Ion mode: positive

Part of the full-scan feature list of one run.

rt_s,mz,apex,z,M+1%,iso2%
989,658.635,2.9e1,-,-,-
989,684.645,1.4e1,-,-,-
989,584.500,1.3e1,-,-,-
990,102.133,4.2e1,-,-,-
990,688.651,2.9e1,-,-,-
990,619.602,2.6e1,-,-,-
990,661.628,2.3e1,-,-,-
990,139.991,2.1e1,-,-,-
990,705.705,1.8e1,-,-,-
990,102.082,1.5e1,-,-,-
990,484.480,1.2e1,-,-,-
990,599.507,1.1e1,-,-,-
990,650.648,4.3e1,-,-,-
990,595.594,3.9e1,-,-,-
990,550.540,3.4e1,-,-,-
990,605.586,3.2e1,-,-,-
990,643.583,2.5e1,-,-,-
990,561.509,2.0e1,-,-,-
991,662.649,3.9e1,-,-,-
991,182.194,3.4e1,-,-,-
991,615.552,1.7e1,-,-,-
991,746.706,1.1e1,-,-,-
991,562.543,3.6e1,-,-,-
991,647.631,2.7e1,-,-,-
991,494.486,1.3e1,-,-,-
991,339.354,1.1e1,-,-,-
992,595.607,3.5e1,-,-,-
992,636.632,3.5e1,-,-,-
992,624.645,3.4e1,-,-,-
992,609.619,3.2e1,-,-,-
992,635.638,3.1e1,-,-,-
992,567.562,3.0e1,-,-,-
992,413.285,2.3e1,-,-,-
992,698.665,1.3e1,-,-,-
992,503.436,1.1e1,-,-,-
992,634.631,4.6e1,-,-,-
992,539.537,2.9e1,-,-,-
992,642.589,2.8e1,-,-,-
992,617.562,2.6e1,-,-,-
992,111.523,1.2e1,-,-,-
993,338.352,5.2e1,-,-,-
993,608.617,5.1e1,-,-,-
993,646.640,3.7e1,-,-,-
993,554.571,3.6e1,-,-,-
993,391.298,2.5e1,-,-,-
993,620.616,4.9e1,-,-,-
993,552.555,3.8e1,-,-,-
993,533.482,1.4e1,-,-,-
993,721.728,1.0e1,-,-,-
994,604.587,4.7e1,-,-,-
994,652.670,3.4e1,-,-,-
994,603.563,2.8e1,-,-,-
994,686.653,2.4e1,-,-,-
994,510.508,2.2e1,-,-,-
994,484.488,1.8e1,-,-,-
994,576.549,3.2e1,-,-,-
994,577.555,2.8e1,-,-,-
994,556.581,2.5e1,-,-,-
994,217.115,2.2e1,-,-,-
995,619.602,3.1e1,-,-,-
995,588.555,3.0e1,-,-,-
995,553.552,2.3e1,-,-,-
995,141.961,1.2e1,-,-,-
995,633.616,2.6e1,-,-,-
995,696.660,2.3e1,-,-,-
995,587.538,2.1e1,-,-,-
996,591.572,3.4e1,-,-,-
996,674.656,3.1e1,1,65,-
996,569.581,1.7e1,-,-,-
996,724.706,1.5e1,-,-,-
996,550.546,3.5e1,-,-,-
996,623.628,3.1e1,-,-,-
996,536.522,2.9e1,-,-,-
996,687.675,1.4e1,-,-,-
997,650.651,4.1e1,-,-,-
997,568.586,3.6e1,-,-,-
997,575.548,2.0e1,-,-,-
997,505.467,1.1e1,-,-,-
997,634.627,4.6e1,-,-,-
997,590.574,4.1e1,-,-,-
997,650.672,3.1e1,-,-,-
997,602.563,2.9e1,-,-,-
997,630.601,2.9e1,-,-,-
997,635.640,2.9e1,-,-,-
998,574.545,2.9e1,-,-,-
998,540.555,2.8e1,-,-,-
998,615.551,2.6e1,-,-,-
998,692.688,2.4e1,-,-,-
998,718.704,1.8e1,-,-,-
998,102.080,1.7e1,-,-,-
998,594.597,5.6e1,-,-,-
998,273.180,3.0e1,-,-,-
998,526.531,2.3e1,-,-,-
998,112.022,1.8e1,-,-,-
998,570.475,1.7e1,-,-,-
998,558.496,1.5e1,-,-,-
998,723.686,1.2e1,-,-,-
999,566.570,4.7e1,-,-,-
999,429.258,2.4e1,-,-,-
999,555.561,1.3e1,-,-,-
1000,167.039,6.3e1,-,-,-
1000,496.490,1.8e1,-,-,-
1000,554.576,2.9e1,-,-,-
1000,565.550,2.8e1,-,-,-
1000,631.599,2.5e1,-,-,-
1000,643.593,2.5e1,-,-,-
1000,105.961,1.2e1,-,-,-
1000,701.689,1.2e1,-,-,-
1000,339.339,1.2e1,-,-,-
1000,750.713,1.1e1,-,-,-
1001,371.324,5.9e1,-,-,-
1001,601.556,2.4e1,-,-,-
1001,170.099,1.3e1,-,-,-
1001,100.514,1.1e1,-,-,-
1001,355.292,1.1e1,-,-,-
1001,652.681,2.5e1,-,-,-
1001,656.607,1.9e1,-,-,-
1001,626.570,1.4e1,-,-,-
1001,141.004,1.3e1,-,-,-
1002,607.596,4.6e1,-,-,-
1002,632.632,3.9e1,-,-,-
1002,644.623,3.2e1,-,-,-
1002,642.609,2.4e1,-,-,-
1002,583.616,2.0e1,-,-,-
1002,589.554,1.9e1,-,-,-
1002,715.672,1.1e1,-,-,-
1002,538.541,4.4e1,-,-,-
1002,550.537,4.1e1,-,-,-
1002,602.572,2.9e1,-,-,-
1002,560.514,2.9e1,-,-,-
1002,685.638,1.6e1,-,-,-
1003,638.659,3.5e1,-,-,-
1003,633.606,3.4e1,-,-,-
1003,660.650,3.3e1,-,-,-
1003,580.579,4.5e1,-,-,-
1003,550.530,4.3e1,-,-,-
1003,616.582,2.5e1,-,-,-
1003,553.550,2.2e1,-,-,-
1003,512.521,2.2e1,-,-,-
1003,705.669,1.3e1,-,-,-
1003,129.994,1.1e1,-,-,-
1004,580.588,4.5e1,-,-,-
1004,338.346,3.7e1,-,-,-
1004,661.640,3.1e1,-,-,-
1004,662.665,3.1e1,-,-,-
1004,595.611,2.7e1,-,-,-
1004,628.594,2.6e1,-,-,-
1004,645.623,2.6e1,-,-,-
1004,693.694,2.1e1,-,-,-
1004,279.161,1.6e1,-,-,-
1004,641.574,1.6e1,-,-,-
1004,579.563,2.3e1,-,-,-
1004,545.495,1.4e1,-,-,-
1005,146.988,3.8e1,-,-,-
1005,520.487,2.0e1,-,-,-
1005,539.537,1.9e1,-,-,-
1005,688.695,1.7e1,-,-,-
1006,606.601,5.1e1,-,-,-
1006,630.605,2.8e1,-,-,-
1006,687.653,2.1e1,-,-,-
1006,601.539,1.9e1,-,-,-
1006,494.464,1.8e1,-,-,-
1006,598.626,1.7e1,-,-,-
1006,566.578,4.7e1,-,-,-
1006,582.604,3.7e1,-,-,-
1006,668.612,2.1e1,-,-,-
1007,660.631,4.1e1,-,-,-
1007,624.629,3.8e1,-,-,-
1007,564.561,3.7e1,-,-,-
1007,393.303,4.6e1,-,-,-
1007,676.660,3.3e1,-,-,-
1007,621.607,3.3e1,-,-,-
1007,532.476,2.3e1,-,-,-
1008,526.536,2.8e1,-,-,-
1008,617.589,2.4e1,-,-,-
1008,508.482,2.2e1,-,-,-
1008,612.637,1.3e1,-,-,-
1008,537.171,4.8e1,-,-,-
1008,620.609,4.5e1,-,-,-
1008,566.563,3.5e1,-,-,-
1008,643.599,2.0e1,-,-,-
1008,711.667,2.0e1,-,-,-
1008,486.262,1.5e1,-,-,-
1008,339.346,1.4e1,-,-,-
1009,602.565,3.1e1,-,-,-
1009,531.472,1.7e1,-,-,-
1009,129.992,1.5e1,-,-,-
1009,634.635,4.7e1,-,-,-
1009,648.644,4.5e1,-,-,-
1009,273.173,3.4e1,-,-,-
1009,577.554,3.0e1,-,-,-
1009,686.644,2.5e1,-,-,-
1010,622.618,4.5e1,-,-,-
1010,554.568,3.4e1,-,-,-
1010,581.580,2.7e1,-,-,-
1010,436.352,1.5e1,-,-,-
1010,604.592,4.8e1,-,-,-
1010,592.579,4.6e1,-,-,-
1010,658.635,3.2e1,-,-,-
1010,651.662,1.5e1,-,-,-
1011,552.558,4.3e1,-,-,-
1011,567.562,3.0e1,-,-,-
1011,698.642,1.9e1,-,-,-
1011,494.474,1.7e1,-,-,-
1011,683.626,1.3e1,-,-,-
1011,489.433,1.2e1,-,-,-
1011,157.087,1.1e1,-,-,-
1011,565.558,3.2e1,-,-,-
1011,633.623,2.9e1,-,-,-
1011,560.530,2.1e1,-,-,-
1011,535.498,1.7e1,-,-,-
1011,484.485,1.2e1,-,-,-
1012,582.590,4.3e1,-,-,-
1012,538.545,3.4e1,-,-,-
1012,548.521,2.8e1,-,-,-
1012,720.702,2.0e1,-,-,-
1012,523.508,1.8e1,-,-,-
1012,541.570,1.6e1,-,-,-
1012,124.092,1.4e1,-,-,-
1012,618.599,4.9e1,-,-,-
1012,616.580,3.2e1,-,-,-
1012,629.566,2.1e1,-,-,-
1013,574.543,3.4e1,-,-,-
1013,595.601,2.6e1,-,-,-
1013,250.188,1.4e1,-,-,-
1013,566.570,5.0e1,-,-,-
1013,592.590,4.8e1,-,-,-
1013,510.490,2.4e1,-,-,-
1013,493.463,1.5e1,-,-,-
1013,355.284,1.1e1,-,-,-
1014,578.561,4.6e1,-,-,-
1014,568.581,3.6e1,-,-,-
1014,522.501,2.7e1,-,-,-
1014,700.658,2.4e1,-,-,-
1014,182.194,2.4e1,-,-,-
1014,643.602,1.9e1,-,-,-
1014,171.151,1.2e1,-,-,-
1014,623.640,2.7e1,-,-,-
1014,651.648,2.3e1,-,-,-
1014,696.650,2.0e1,-,-,-
1014,215.134,1.8e1,-,-,-
1014,570.603,1.4e1,-,-,-
1014,750.704,1.4e1,-,-,-
1014,158.968,1.1e1,-,-,-
1015,608.614,5.9e1,-,-,-
1015,662.656,3.3e1,-,-,-
1015,631.606,3.1e1,-,-,-
1015,702.699,2.3e1,-,-,-
1015,656.604,2.1e1,-,-,-
1015,217.112,2.1e1,-,-,-
1015,399.317,1.5e1,-,-,-
1015,583.483,1.2e1,-,-,-
1015,630.585,4.1e1,-,-,-
1015,620.621,4.1e1,-,-,-
1015,561.505,1.8e1,-,-,-
1015,537.505,1.8e1,-,-,-
1015,655.574,1.5e1,-,-,-
1016,636.646,5.4e1,-,-,-
1016,554.580,3.2e1,-,-,-
1016,170.101,1.3e1,-,-,-
1016,636.633,4.9e1,-,-,-
1016,562.540,2.8e1,-,-,-
1016,663.644,2.8e1,-,-,-
1016,548.521,2.2e1,-,-,-
1017,646.621,4.3e1,-,-,-
1017,593.586,3.6e1,-,-,-
1017,638.654,2.9e1,-,-,-
1017,540.557,2.8e1,-,-,-
1017,669.615,1.8e1,-,-,-
1017,638.672,3.5e1,-,-,-
1018,103.963,1.9e1,-,-,-
1018,619.605,2.3e1,-,-,-
1019,175.155,4.5e1,-,-,-
1019,282.286,3.9e1,-,-,-
1019,268.272,3.1e1,-,-,-
1019,221.185,2.8e1,-,-,-
1019,173.137,2.6e1,-,-,-
1019,198.191,2.4e1,-,-,-
1019,392.316,6.2e1,-,-,-
1019,698.668,5.3e1,-,-,-
1019,339.657,4.4e1,-,-,-
1019,209.163,3.9e1,-,-,-
1019,340.941,2.8e1,-,-,-
1019,354.346,2.4e1,-,-,-
1019,337.347,2.1e1,-,-,-
1019,487.368,2.1e1,-,-,-
1020,650.673,5.2e1,-,-,-
1020,336.336,3.7e1,-,-,-
1020,340.789,3.5e1,-,-,-
1020,384.360,3.3e1,-,-,-
1020,582.593,2.6e1,-,-,-
1020,567.560,2.1e1,-,-,-
1020,208.177,2.0e1,-,-,-
1020,193.164,5.4e1,-,-,-
1020,211.177,4.9e1,-,-,-
1020,674.648,2.8e1,-,-,-
1020,657.613,2.5e1,-,-,-
1021,664.683,2.6e1,-,-,-
1021,361.330,2.1e1,-,-,-
1021,182.194,3.2e1,-,-,-
1022,574.539,2.5e1,-,-,-
1022,645.617,2.4e1,-,-,-
1022,588.553,2.3e1,-,-,-
1022,577.556,2.2e1,-,-,-
1022,338.531,1.3e1,-,-,-
1022,582.602,5.0e1,-,-,-
1022,658.627,2.8e1,-,-,-
1022,647.637,2.7e1,-,-,-
1022,651.667,2.5e1,-,-,-
1022,544.497,1.6e1,-,-,-
1022,585.507,1.3e1,-,-,-
1023,604.582,5.0e1,-,-,-
1023,648.647,4.8e1,-,-,-
1023,609.623,3.8e1,-,-,-
1023,565.549,3.0e1,-,-,-
1023,686.662,2.6e1,1,58,-
1023,587.539,1.9e1,-,-,-
1023,355.283,1.6e1,-,-,-
1023,620.624,5.6e1,-,-,-
1023,579.571,4.0e1,-,-,-
1023,677.677,2.9e1,-,-,-
1023,487.362,2.2e1,-,-,-
1023,684.637,2.2e1,-,-,-
1023,551.537,2.2e1,-,-,-
1023,728.715,2.1e1,-,-,-
1024,624.635,4.3e1,-,-,-
1024,646.630,4.0e1,-,-,-
1024,391.289,3.2e1,-,-,-
1024,226.963,1.8e1,-,-,-
1024,368.396,4.6e1,-,-,-
1024,674.666,3.5e1,-,-,-
1024,510.505,3.2e1,-,-,-
1024,628.593,3.0e1,-,-,-
1024,534.514,2.8e1,-,-,-
1024,558.512,2.4e1,-,-,-
1024,217.114,1.8e1,-,-,-
1025,658.616,4.5e1,-,-,-
1025,607.592,4.1e1,-,-,-
1025,623.626,4.1e1,-,-,-
1025,526.531,2.9e1,-,-,-
1025,592.587,6.3e1,-,-,-
1025,624.646,5.5e1,-,-,-
1025,588.551,3.9e1,-,-,-
1025,605.581,3.9e1,-,-,-
1025,182.197,3.6e1,-,-,-
1025,548.531,3.5e1,-,-,-
1025,712.706,1.8e1,-,-,-
1025,147.935,1.1e1,-,-,-
1026,610.633,5.4e1,-,-,-
1026,736.542,2.7e1,-,-,-
1026,508.479,2.4e1,-,-,-
1026,521.488,2.2e1,-,-,-
1026,149.031,1.5e1,-,-,-
1026,632.614,5.1e1,-,-,-
1026,695.503,4.6e1,-,-,-
1026,672.627,4.5e1,-,-,-
1026,570.483,2.7e1,-,-,-
1026,671.623,2.0e1,-,-,-
1027,747.535,5.9e1,-,-,-
1027,649.646,5.3e1,-,-,-
1027,146.987,4.0e1,-,-,-
1027,603.574,3.1e1,-,-,-
1027,535.511,2.8e1,-,-,-
1027,532.483,2.7e1,-,-,-
1027,512.521,2.7e1,-,-,-
1027,665.691,2.6e1,-,-,-
1027,640.670,2.0e1,-,-,-
1027,504.465,1.5e1,-,-,-
1027,576.559,6.2e1,-,-,-
1027,562.538,5.1e1,-,-,-
1027,616.577,5.0e1,-,-,-
1027,564.560,4.9e1,-,-,-
1027,638.652,4.1e1,-,-,-
1027,692.695,3.8e1,-,-,-
1027,684.220,3.6e1,-,-,-
1027,574.537,3.6e1,-,-,-
1027,718.721,2.5e1,-,-,-
1027,569.599,2.1e1,-,-,-
1027,111.023,1.2e1,-,-,-
1027,491.440,1.1e1,-,-,-
1028,662.657,5.2e1,-,-,-
1028,650.662,4.6e1,-,-,-
1028,536.524,4.0e1,-,-,-
1028,637.637,3.7e1,-,-,-
1028,567.569,3.7e1,-,-,-
1028,684.213,3.3e1,-,-,-
1028,103.961,2.2e1,-,-,-
1028,652.677,4.2e1,-,-,-
1028,563.541,3.6e1,-,-,-
1028,534.505,3.4e1,-,-,-
1028,599.537,2.8e1,-,-,-
1028,545.488,2.7e1,-,-,-
1028,740.714,1.8e1,-,-,-
1029,619.596,4.1e1,-,-,-
1029,591.568,4.1e1,-,-,-
1029,631.607,3.0e1,-,-,-
1029,703.673,2.0e1,-,-,-
1029,552.559,5.6e1,-,-,-
1029,644.613,5.5e1,-,-,-
1029,621.607,4.3e1,-,-,-
